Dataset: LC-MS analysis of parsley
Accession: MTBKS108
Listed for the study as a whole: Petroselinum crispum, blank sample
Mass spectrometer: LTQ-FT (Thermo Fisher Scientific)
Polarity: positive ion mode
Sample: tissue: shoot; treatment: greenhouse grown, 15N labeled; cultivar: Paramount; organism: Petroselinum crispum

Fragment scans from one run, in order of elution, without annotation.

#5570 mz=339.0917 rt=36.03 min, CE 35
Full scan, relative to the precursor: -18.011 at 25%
321.0942 <9999>
177.0542 <3789>
261.1207 <1714>
293.1176 <1423>
303.1995 <895>
218.9669 <891>
145.0744 <601>
297.2479 <536>
201.1191 <498>
306.9892 <477>
183.1076 <425>
262.2022 <413>
263.2477 <406>
311.1746 <399>
294.9824 <363>
158.8791 <314>
204.9151 <271>
323.1140 <266>
171.1503 <262>
279.0075 <244>
330.2038 <239>
131.9818 <223>

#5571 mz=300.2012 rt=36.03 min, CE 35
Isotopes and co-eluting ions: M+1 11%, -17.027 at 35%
283.1532 <9999>
242.1965 <4433>
286.0307 <3410>
281.9796 <1072>
241.2853 <1031>
254.1150 <579>
255.1462 <159>
154.0866 <104>

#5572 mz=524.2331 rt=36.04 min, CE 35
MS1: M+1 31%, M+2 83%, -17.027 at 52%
506.1595 <9999>
514.8924 <7406>
497.8001 <3735>
480.2687 <3674>
361.9893 <3625>
338.9528 <3576>
246.2712 <3381>
511.6685 <2915>
321.3149 <2700>
460.3993 <2607>
479.1182 <2386>
411.3982 <2132>
260.9990 <1975>
230.1418 <1683>
184.9110 <1675>
509.2773 <1658>
507.3793 <1647>
502.8973 <1643>
262.9643 <1584>
392.3079 <1521>
478.0043 <1520>
363.3007 <1515>

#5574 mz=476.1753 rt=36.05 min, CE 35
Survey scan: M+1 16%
297.2342 <9999>
279.1028 <3366>
326.8729 <3208>
165.0256 <2868>
146.9672 <2210>
308.8593 <1655>
206.8786 <1138>
458.0557 <1102>
326.0347 <934>
261.0518 <560>
294.9633 <542>
189.0692 <510>
458.9904 <426>
313.3776 <332>
441.2030 <292>
418.1554 <288>
433.3671 <273>
440.1238 <264>
160.8941 <244>
328.1971 <236>
343.9223 <229>
170.9148 <223>

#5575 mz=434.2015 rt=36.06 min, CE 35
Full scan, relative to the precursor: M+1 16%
272.1844 <9999>
302.1631 <7074>
271.0576 <4187>
301.1003 <3579>
416.3471 <1857>
254.1430 <652>
303.2595 <591>
304.1628 <486>
387.9996 <481>
352.8184 <466>
252.9802 <442>
372.2624 <437>
390.2202 <431>
255.0702 <414>
399.8254 <399>
375.0798 <391>
262.9655 <350>
389.2849 <334>
200.0406 <332>
399.1129 <330>
347.9881 <315>
415.3336 <306>

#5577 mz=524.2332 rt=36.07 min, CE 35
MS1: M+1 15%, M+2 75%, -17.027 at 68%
505.8177 <9999>
506.6183 <8251>
362.0171 <6645>
420.3325 <5532>
427.4724 <5483>
442.9855 <4851>
480.2643 <4526>
450.1123 <4357>
499.8659 <3884>
200.2121 <3791>
470.7154 <3772>
348.1672 <3608>
276.1045 <3574>
478.1965 <3564>
251.0485 <3447>
339.1504 <3405>
363.3181 <3242>
464.3845 <2961>
320.7756 <2761>
245.1335 <2697>
316.2802 <2497>
392.2080 <2317>

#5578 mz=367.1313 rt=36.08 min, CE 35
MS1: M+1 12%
349.2860 <9999>
331.3171 <4028>
321.1285 <807>
313.3044 <640>
280.2160 <631>
338.9620 <536>
297.1357 <460>
275.1639 <453>
285.1810 <402>
357.6790 <395>
234.8820 <393>
247.1868 <391>
277.1287 <384>
237.2580 <384>
303.1748 <383>
325.0446 <378>
319.9370 <346>
307.1851 <326>
157.1240 <325>
283.2409 <269>
265.1571 <267>
268.8624 <230>

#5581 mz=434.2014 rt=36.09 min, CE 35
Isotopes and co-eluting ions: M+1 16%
302.0789 <9999>
272.1315 <8695>
300.9717 <3733>
271.1525 <2162>
416.1339 <1916>
303.9911 <1258>
286.7964 <1075>
390.1355 <1025>
398.9033 <874>
415.2389 <870>
288.2846 <840>
352.3999 <592>
304.9794 <491>
416.9686 <426>
188.9461 <381>
253.3020 <370>
255.2441 <338>
303.1062 <331>
370.0484 <323>
391.2691 <297>
326.1117 <267>
336.2502 <263>

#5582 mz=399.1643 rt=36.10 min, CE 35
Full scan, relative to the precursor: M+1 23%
237.0209 <9999>
381.1230 <6225>
162.9129 <5869>
130.9513 <2287>
201.0595 <1348>
219.0105 <1063>
259.1436 <588>
334.2509 <532>
390.1386 <478>
367.2940 <435>
205.0318 <353>
148.0738 <351>
213.2048 <284>
297.1945 <283>
355.2882 <264>
350.3314 <259>
191.9078 <245>
267.1040 <233>
207.0876 <228>
371.1414 <218>
303.0814 <214>
339.9259 <212>

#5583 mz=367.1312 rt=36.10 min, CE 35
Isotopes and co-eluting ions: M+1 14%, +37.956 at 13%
349.2779 <9999>
331.0985 <3796>
235.2111 <1675>
307.0640 <1376>
352.1686 <1234>
321.0780 <1033>
339.0583 <938>
309.3647 <929>
323.1747 <810>
348.3687 <682>
336.7460 <554>
319.2173 <552>
261.2682 <493>
251.1621 <371>
305.0278 <371>
295.3220 <344>
278.1501 <340>
283.2485 <339>
264.7410 <326>
324.2909 <325>
333.0313 <300>
233.1599 <273>

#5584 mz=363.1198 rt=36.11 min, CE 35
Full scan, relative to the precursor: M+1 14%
317.1371 <9999>
345.0408 <4323>
298.9459 <3440>
253.1160 <2922>
281.1559 <818>
271.1450 <392>
327.1319 <377>
285.0762 <293>
243.1664 <191>
319.1286 <168>
321.1019 <166>

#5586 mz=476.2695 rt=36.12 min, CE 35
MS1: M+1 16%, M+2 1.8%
297.1361 <9999>
279.0839 <975>
326.7710 <829>
147.0703 <590>
165.0144 <587>
308.9870 <381>
207.0948 <225>
261.1003 <168>
458.4425 <166>
189.0199 <157>
177.0452 <138>
294.9753 <127>
243.1238 <126>

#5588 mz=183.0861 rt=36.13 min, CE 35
164.9650 <9999>
146.9791 <6313>
128.9916 <1177>
141.9727 <552>
68.9362 <355>
98.9352 <319>
111.0097 <277>
137.0145 <238>
155.0872 <224>
123.0741 <205>
86.9561 <144>
141.1054 <128>
139.0058 <104>

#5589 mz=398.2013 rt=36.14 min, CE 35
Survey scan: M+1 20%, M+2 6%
380.2620 <9999>
259.0779 <4931>
293.9734 <4030>
381.2003 <3862>
366.3207 <3137>
389.3377 <2998>
295.3232 <2981>
369.2207 <2817>
251.9858 <2641>
352.2935 <2636>
265.1932 <2600>
320.1725 <2149>
310.1046 <1892>
289.1679 <1636>
337.3708 <1592>
311.9698 <1472>
325.0873 <1400>
231.2224 <1329>
284.1608 <1175>
236.2343 <1161>
368.3540 <950>
355.2347 <921>

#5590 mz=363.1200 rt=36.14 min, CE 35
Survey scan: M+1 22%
317.1458 <9999>
344.9998 <4885>
298.9598 <3049>
253.1051 <2751>
281.1747 <793>
271.0095 <482>
285.0676 <291>
327.1548 <252>
243.0456 <169>

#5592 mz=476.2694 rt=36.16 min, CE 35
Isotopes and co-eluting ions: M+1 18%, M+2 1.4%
297.1946 <9999>
279.0284 <492>
326.7319 <339>
147.0789 <319>
164.9933 <310>
308.9438 <221>
207.0341 <156>
326.0067 <126>
177.0826 <125>
189.0086 <101>

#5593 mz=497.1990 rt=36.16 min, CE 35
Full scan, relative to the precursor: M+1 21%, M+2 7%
479.2963 <9999>
335.2409 <7157>
455.2439 <3921>
437.2831 <2600>
461.2520 <1615>
365.1052 <1070>
419.0851 <969>
480.1231 <794>
363.1298 <762>
317.0414 <601>
451.2705 <473>
420.8780 <448>
353.2983 <363>
407.0442 <355>
453.2273 <334>
433.4750 <260>
375.1767 <237>
344.9260 <202>
239.2049 <202>
265.2015 <194>
462.2774 <186>
487.8183 <162>

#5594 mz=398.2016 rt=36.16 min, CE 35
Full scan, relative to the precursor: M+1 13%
380.0187 <9999>
294.8223 <2319>
354.2653 <2084>
311.2792 <1908>
389.2778 <1774>
381.0783 <1545>
346.2508 <1543>
218.9827 <1465>
389.9261 <1133>
325.3879 <1097>
308.2371 <1096>
235.1377 <1078>
356.9737 <1031>
309.6692 <944>
352.3062 <921>
292.0299 <788>
374.9762 <712>
300.1880 <663>
217.9815 <565>
338.8636 <565>
356.2260 <565>
315.6561 <533>

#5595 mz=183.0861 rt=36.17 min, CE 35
164.9606 <9999>
147.0541 <5854>
128.9870 <894>
141.9501 <450>
68.8941 <349>
110.9613 <334>
98.9853 <271>
155.0628 <236>
137.0597 <235>
123.0818 <182>
87.0152 <132>

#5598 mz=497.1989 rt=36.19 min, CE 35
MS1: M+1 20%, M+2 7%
479.2593 <9999>
335.0491 <7353>
455.1324 <4228>
437.2483 <1867>
448.9571 <1274>
461.3061 <1202>
184.9103 <1033>
419.1551 <972>
487.9869 <853>
480.2989 <681>
333.2648 <602>
381.4176 <601>
287.1559 <596>
409.0630 <576>
363.3077 <513>
365.2953 <507>
478.0508 <487>
453.3145 <460>
348.0941 <422>
416.9084 <414>
171.9627 <399>
322.2179 <397>

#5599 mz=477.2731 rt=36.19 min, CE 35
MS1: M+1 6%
298.1294 <9999>
297.2241 <7548>
147.0849 <243>
459.1605 <210>
347.2522 <160>
177.0532 <140>
148.0875 <127>
190.9925 <120>

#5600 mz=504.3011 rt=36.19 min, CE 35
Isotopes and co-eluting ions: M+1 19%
297.1074 <9999>
177.0699 <190>
147.0634 <163>

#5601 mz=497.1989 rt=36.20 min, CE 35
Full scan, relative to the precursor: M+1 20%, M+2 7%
480.1255 <9999>
456.1789 <5390>
335.2112 <3569>
336.1602 <2973>
462.2483 <1080>
438.0981 <782>
455.2354 <680>
416.6537 <644>
367.7347 <597>
281.1707 <509>
318.3695 <473>
462.9223 <438>
472.9153 <412>
317.2953 <411>
476.0341 <384>
164.2038 <380>
453.6776 <367>
481.1403 <347>
423.8705 <343>
400.0356 <326>
347.1722 <309>
363.7418 <296>

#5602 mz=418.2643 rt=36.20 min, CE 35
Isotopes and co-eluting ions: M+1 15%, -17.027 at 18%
401.3015 <9999>
376.1670 <110>

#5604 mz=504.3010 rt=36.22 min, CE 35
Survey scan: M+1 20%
297.0682 <9999>
177.0922 <245>
147.0476 <178>
191.0125 <113>

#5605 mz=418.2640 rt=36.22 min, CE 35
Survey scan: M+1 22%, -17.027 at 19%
401.2204 <9999>
400.0095 <291>
338.1754 <236>
320.2606 <172>
382.3754 <166>
238.0604 <121>
268.0126 <110>

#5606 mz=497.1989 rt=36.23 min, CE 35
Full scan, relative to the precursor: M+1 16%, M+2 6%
336.1727 <9999>
335.1275 <7206>
456.2917 <6918>
480.3354 <4965>
420.3240 <1938>
438.2970 <1816>
437.2415 <1029>
405.3906 <1022>
354.3161 <1003>
455.3416 <916>
461.3737 <863>
246.1420 <845>
294.3649 <845>
372.9550 <707>
377.1395 <685>
366.7071 <638>
488.6917 <558>
322.0629 <541>
464.1979 <527>
261.2974 <526>
301.1705 <491>
433.0861 <491>

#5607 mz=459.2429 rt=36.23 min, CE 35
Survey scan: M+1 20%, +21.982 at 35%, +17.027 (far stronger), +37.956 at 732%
441.2735 <9999>
415.2144 <5776>
338.9052 <2634>
401.3817 <2251>
413.3055 <2014>
296.9540 <1691>
397.1652 <1548>
378.7858 <1471>
416.1053 <1424>
386.7812 <1407>
321.1509 <1266>
333.1265 <1239>
379.9819 <1088>
393.0544 <953>
283.9306 <912>
361.0333 <799>
429.3795 <786>
442.3708 <740>
309.3199 <730>
200.9135 <688>
289.0825 <679>
185.2348 <623>

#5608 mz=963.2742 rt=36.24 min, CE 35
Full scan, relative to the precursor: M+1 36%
301.0575 <9999>
286.1960 <807>
801.1937 <374>
463.1908 <170>
945.2746 <110>

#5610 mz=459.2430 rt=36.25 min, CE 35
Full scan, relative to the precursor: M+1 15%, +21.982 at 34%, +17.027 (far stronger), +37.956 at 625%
441.1920 <9999>
412.8317 <3315>
442.0523 <2470>
415.3274 <2290>
381.4356 <1405>
377.9722 <1401>
401.4753 <1398>
339.2487 <1216>
297.0584 <1097>
279.1414 <1081>
290.2805 <1031>
293.1888 <923>
450.3484 <754>
280.9555 <753>
145.0532 <706>
275.1396 <654>
369.1475 <652>
295.3284 <646>
443.0892 <642>
398.9242 <609>
212.8363 <573>
413.4472 <544>

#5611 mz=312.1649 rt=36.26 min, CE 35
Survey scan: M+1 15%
294.1773 <9999>
283.9002 <7641>
266.2301 <4963>
295.0136 <4909>
276.3232 <3991>
280.2021 <3164>
285.1302 <2629>
196.9730 <2546>
238.2723 <2234>
271.2903 <2110>
279.2696 <1888>
297.1598 <1886>
115.8732 <1597>
150.0700 <1546>
145.0075 <1544>
130.0363 <1196>
247.8581 <1111>
195.1217 <1078>
178.8375 <938>
184.1494 <764>
254.2149 <762>
191.9052 <682>

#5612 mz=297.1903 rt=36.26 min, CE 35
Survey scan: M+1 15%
103.0255 <9999>
132.9446 <6523>
147.0315 <5668>
177.0471 <3379>
166.9937 <3213>
209.0871 <1781>
89.0042 <1428>
253.1627 <1263>
190.8620 <1236>
279.2213 <1027>
221.0636 <834>
121.0743 <736>
265.1088 <297>
234.8406 <235>
250.9952 <190>
164.9404 <170>

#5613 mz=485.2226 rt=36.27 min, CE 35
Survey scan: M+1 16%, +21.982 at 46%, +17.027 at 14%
467.3646 <9999>
335.2404 <3501>
397.0588 <2435>
355.1840 <1509>
395.2352 <1380>
449.1467 <1097>
323.1897 <947>
333.3062 <568>
423.3284 <545>
223.1261 <437>
421.3587 <427>
399.2546 <404>
340.2864 <374>
412.2804 <350>
305.3427 <349>
431.1950 <345>
420.1828 <341>
427.3913 <331>
450.0371 <317>
301.3069 <305>
363.0922 <278>
457.1782 <274>

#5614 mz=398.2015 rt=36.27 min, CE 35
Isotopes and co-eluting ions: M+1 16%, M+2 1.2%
237.1065 <9999>
163.0716 <6127>
381.1616 <3537>
201.0315 <1727>
130.9884 <1555>
219.0473 <1017>
205.1813 <542>
259.0210 <471>
167.0734 <385>
305.0905 <353>
161.0698 <335>
355.1942 <288>
377.6838 <267>
147.9536 <249>
368.7323 <245>
382.3222 <228>
338.8413 <223>
174.9424 <177>
337.0714 <156>
368.1323 <152>
335.1265 <152>
250.9816 <144>

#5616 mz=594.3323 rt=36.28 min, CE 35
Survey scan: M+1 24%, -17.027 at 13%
415.2385 <9999>
327.3147 <168>
371.3243 <156>
309.0485 <149>
221.0288 <128>
576.6379 <127>
177.0798 <108>

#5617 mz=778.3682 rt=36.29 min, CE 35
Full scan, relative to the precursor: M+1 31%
602.3065 <9999>
601.1649 <2135>
760.3127 <1219>
632.0269 <1172>
662.1718 <957>
608.5779 <885>
587.8346 <773>
312.8285 <710>
605.2624 <702>
514.2845 <654>
570.4346 <612>
556.2463 <603>
298.2750 <573>
670.2391 <550>
605.9790 <478>
646.3954 <433>
463.4835 <429>
341.0753 <412>
343.2643 <387>
686.0270 <370>
588.5751 <354>
746.8613 <329>

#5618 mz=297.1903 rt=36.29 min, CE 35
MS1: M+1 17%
102.9375 <9999>
132.9499 <6572>
147.0418 <6000>
177.0108 <3237>
167.0577 <1766>
209.1063 <1693>
89.0017 <1488>
190.9945 <1243>
253.1733 <1205>
221.0045 <1011>
279.2090 <789>
120.9894 <322>
265.0341 <241>
251.0899 <163>
234.8463 <129>

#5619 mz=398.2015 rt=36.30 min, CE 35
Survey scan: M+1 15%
237.1310 <9999>
163.0865 <5761>
381.2344 <3791>
131.0007 <3247>
219.1786 <1986>
201.0230 <1428>
205.1340 <908>
160.9912 <773>
148.0057 <519>
253.2851 <420>
353.1197 <357>
355.2132 <315>
245.2143 <304>
221.2722 <290>
367.0831 <290>
259.0109 <271>
371.2458 <205>
189.1470 <173>
294.9097 <168>
362.6820 <154>
281.2323 <149>
264.9171 <148>

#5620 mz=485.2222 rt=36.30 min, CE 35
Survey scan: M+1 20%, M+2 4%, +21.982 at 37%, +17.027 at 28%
467.2550 <9999>
449.2856 <1731>
476.0993 <1544>
334.8992 <1367>
395.1801 <1185>
470.8119 <1174>
363.1534 <1044>
309.2019 <1010>
401.1043 <898>
397.2756 <867>
322.2349 <727>
246.9962 <677>
333.1139 <641>
289.2639 <561>
341.0525 <544>
337.4099 <517>
431.3667 <494>
410.9882 <452>
374.2221 <438>
323.3103 <345>
275.1351 <331>
421.2066 <285>

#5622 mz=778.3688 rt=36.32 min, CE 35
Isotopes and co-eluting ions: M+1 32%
602.5057 <9999>
760.3555 <7372>
648.1756 <3159>
744.5346 <2871>
601.3967 <2590>
427.1553 <1651>
306.8770 <1639>
696.4333 <1625>
751.6437 <1562>
627.9131 <1354>
688.4068 <1135>
571.7328 <1103>
567.9927 <867>
625.4080 <815>
490.3992 <774>
484.2758 <728>
702.0433 <726>
491.2812 <636>
484.8958 <590>
465.4453 <544>
745.5386 <453>
556.6224 <452>

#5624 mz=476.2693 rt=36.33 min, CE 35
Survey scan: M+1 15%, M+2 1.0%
299.2046 <9999>
297.1381 <5873>
298.1422 <5512>
460.2782 <283>
425.2108 <186>
147.0578 <161>
177.1764 <153>
255.0995 <110>
347.9017 <105>

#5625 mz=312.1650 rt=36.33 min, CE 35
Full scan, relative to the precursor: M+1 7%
294.1459 <9999>
284.0820 <8764>
295.0282 <6078>
280.1395 <4743>
285.0967 <1960>
233.8196 <1567>
240.0021 <1247>
279.0042 <883>
277.3242 <658>
235.7419 <596>
204.1381 <595>
297.1591 <534>
266.1708 <478>

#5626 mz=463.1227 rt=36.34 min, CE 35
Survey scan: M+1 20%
301.0750 <9999>

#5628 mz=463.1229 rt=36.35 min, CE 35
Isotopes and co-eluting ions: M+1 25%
301.0768 <9999>

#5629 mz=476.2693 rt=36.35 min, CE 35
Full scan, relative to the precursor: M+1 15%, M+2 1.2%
299.1805 <9999>
297.0951 <6523>
298.1738 <5703>
147.1799 <232>
348.2072 <200>
460.0270 <177>
253.1911 <149>
149.1327 <133>
208.9859 <115>

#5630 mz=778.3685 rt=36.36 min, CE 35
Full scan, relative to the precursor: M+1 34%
761.2960 <9999>
603.2474 <8788>
649.2772 <7909>
617.4968 <4143>
615.3837 <2707>
267.2172 <2705>
707.1810 <2510>
694.3829 <2507>
441.1245 <2032>
695.9179 <1899>
602.4928 <1839>
646.8151 <1748>
588.8878 <1725>
667.6620 <1594>
627.1050 <1442>
421.3436 <1431>
611.0237 <1415>
590.1077 <1262>
559.6165 <1189>
455.3335 <1142>
735.4531 <1105>
323.2488 <1050>

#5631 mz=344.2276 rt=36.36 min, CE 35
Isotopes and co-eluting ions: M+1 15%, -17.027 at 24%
327.1593 <9999>

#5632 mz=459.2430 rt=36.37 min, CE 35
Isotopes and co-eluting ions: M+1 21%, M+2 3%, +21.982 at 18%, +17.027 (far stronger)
442.1479 <9999>
443.2985 <816>
298.1157 <444>
424.3525 <435>
413.8388 <434>
320.0526 <362>
397.9118 <332>
416.2708 <299>
322.2778 <253>
326.1461 <202>
223.1922 <187>
288.3472 <159>
335.3345 <152>
417.3131 <146>
395.9961 <140>
362.3937 <139>
425.1998 <137>
402.8299 <133>
355.1000 <126>
333.2969 <124>
338.2742 <120>
363.1217 <106>

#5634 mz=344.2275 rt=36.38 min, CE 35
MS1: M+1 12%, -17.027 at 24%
327.1956 <9999>

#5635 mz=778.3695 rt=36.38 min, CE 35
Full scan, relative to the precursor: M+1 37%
603.2964 <9999>
761.1271 <8031>
647.2498 <3972>
569.1707 <2746>
617.3900 <2739>
485.0573 <2356>
761.7744 <2232>
681.1175 <2110>
725.6287 <2049>
649.2476 <2040>
743.5198 <1792>
335.0115 <1787>
648.2026 <1749>
527.2882 <1260>
745.5464 <987>
735.2407 <946>
699.4435 <940>
399.4095 <803>
351.3832 <784>
434.5260 <754>
582.0612 <706>
599.2561 <602>

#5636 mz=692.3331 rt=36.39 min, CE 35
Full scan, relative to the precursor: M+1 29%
543.8415 <9999>
354.2322 <7787>
597.1071 <7548>
559.8177 <6850>
674.2101 <6620>
587.4196 <5878>
656.3133 <4829>
602.1080 <4221>
634.3947 <4130>
494.2200 <4128>
208.1936 <3960>
530.0328 <3906>
652.1317 <3078>
646.1489 <2854>
439.3113 <2737>
296.1462 <2715>
517.2292 <2485>
630.6849 <2481>
575.5439 <2434>
673.3821 <2307>
648.2736 <2230>
683.1515 <2230>

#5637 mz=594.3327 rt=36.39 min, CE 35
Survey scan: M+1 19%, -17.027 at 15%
416.2045 <9999>
415.1818 <4043>
577.2360 <978>
457.2315 <297>
559.1525 <186>
398.2125 <154>
271.1134 <141>
372.2778 <128>
371.2278 <127>
309.0181 <124>
328.2892 <124>
475.1039 <122>
327.4025 <114>
310.0902 <111>
221.0070 <101>

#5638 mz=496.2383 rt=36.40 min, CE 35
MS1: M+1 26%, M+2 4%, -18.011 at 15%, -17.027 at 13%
335.1115 <9999>
366.1922 <897>
170.1153 <705>
320.2281 <505>
306.1324 <500>
331.3508 <488>
406.1489 <447>
478.9126 <436>
319.3161 <427>
381.4651 <420>
166.9074 <402>
272.3058 <304>
347.1197 <303>
434.7970 <283>
437.0777 <243>
261.1920 <243>
370.8277 <181>

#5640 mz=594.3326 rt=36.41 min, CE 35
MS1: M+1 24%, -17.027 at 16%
416.2568 <9999>
415.3827 <6640>
577.1311 <1017>
457.1051 <296>
559.0959 <251>
271.1938 <245>
328.2371 <171>
372.3426 <166>
578.0334 <162>
177.0843 <146>
529.2006 <125>
265.0397 <115>
310.1629 <114>
327.2588 <111>

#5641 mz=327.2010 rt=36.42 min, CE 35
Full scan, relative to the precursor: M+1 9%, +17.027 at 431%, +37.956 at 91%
132.9753 <9999>
176.9943 <3913>
221.0094 <2218>
239.1187 <1922>
283.2155 <1285>
309.0235 <1167>
265.1113 <511>
195.0236 <173>
131.0098 <147>
270.2296 <111>
251.0617 <110>

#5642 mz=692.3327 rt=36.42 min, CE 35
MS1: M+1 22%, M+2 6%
530.1984 <9999>
674.2242 <8354>
544.0529 <6508>
510.7645 <6313>
513.8593 <5102>
654.9525 <3830>
516.0002 <3147>
546.1144 <2737>
360.0534 <2358>
600.2112 <2170>
476.0811 <1889>
335.1522 <1837>
630.8615 <1809>
402.1608 <1581>
508.1649 <1333>
570.2221 <1330>
315.0030 <1246>
343.1701 <1144>
568.1186 <997>
398.0943 <927>
511.3970 <912>
430.9855 <911>

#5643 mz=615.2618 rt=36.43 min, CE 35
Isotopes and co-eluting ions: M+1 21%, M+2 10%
453.4047 <9999>
597.2501 <5434>
452.7327 <1516>
579.1690 <1088>
495.0914 <848>
571.2784 <783>
553.2675 <766>
493.0620 <704>
506.8296 <611>
577.2264 <561>
549.1362 <559>
524.9847 <558>
435.2542 <532>
483.0513 <422>
245.1972 <361>
369.4158 <358>
367.1870 <332>
261.3021 <332>
575.4461 <330>
598.0472 <307>
497.4149 <306>
345.2814 <303>

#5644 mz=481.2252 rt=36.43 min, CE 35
319.1118 <9999>
320.1865 <898>
361.2664 <154>
463.0650 <115>

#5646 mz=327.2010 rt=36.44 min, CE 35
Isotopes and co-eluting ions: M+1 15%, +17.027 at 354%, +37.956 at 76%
132.9650 <9999>
177.0335 <4055>
221.0757 <2427>
239.1570 <1946>
283.1631 <1471>
309.0504 <1126>
265.2383 <358>
195.1360 <221>
251.0252 <139>
130.9955 <137>
175.0006 <123>

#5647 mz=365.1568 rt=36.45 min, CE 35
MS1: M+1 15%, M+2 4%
347.2277 <9999>
203.2358 <6464>
277.1289 <3232>
207.1284 <3174>
289.0565 <2710>
337.9543 <2541>
318.8120 <2466>
189.0065 <1795>
167.0764 <1723>
215.1108 <1573>
176.0483 <1572>
275.2883 <1070>
253.1905 <987>

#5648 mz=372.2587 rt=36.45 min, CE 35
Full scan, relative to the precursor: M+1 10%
327.2320 <9999>
132.9926 <146>

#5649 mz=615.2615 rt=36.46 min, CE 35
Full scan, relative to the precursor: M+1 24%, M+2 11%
453.2579 <9999>
597.0463 <6933>
597.9479 <3488>
493.2188 <1461>
424.9655 <1334>
435.3123 <1227>
606.4800 <963>
578.9692 <961>
447.5229 <710>
573.7147 <613>
465.1876 <575>
405.7476 <543>
574.3439 <543>
575.6989 <543>
483.3984 <542>
191.0786 <539>
516.9277 <498>
494.9752 <484>
331.4056 <444>
561.2912 <410>
259.1636 <395>
273.1101 <384>

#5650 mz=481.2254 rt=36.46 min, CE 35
319.1437 <9999>
320.1594 <870>
361.1837 <190>
463.2087 <157>
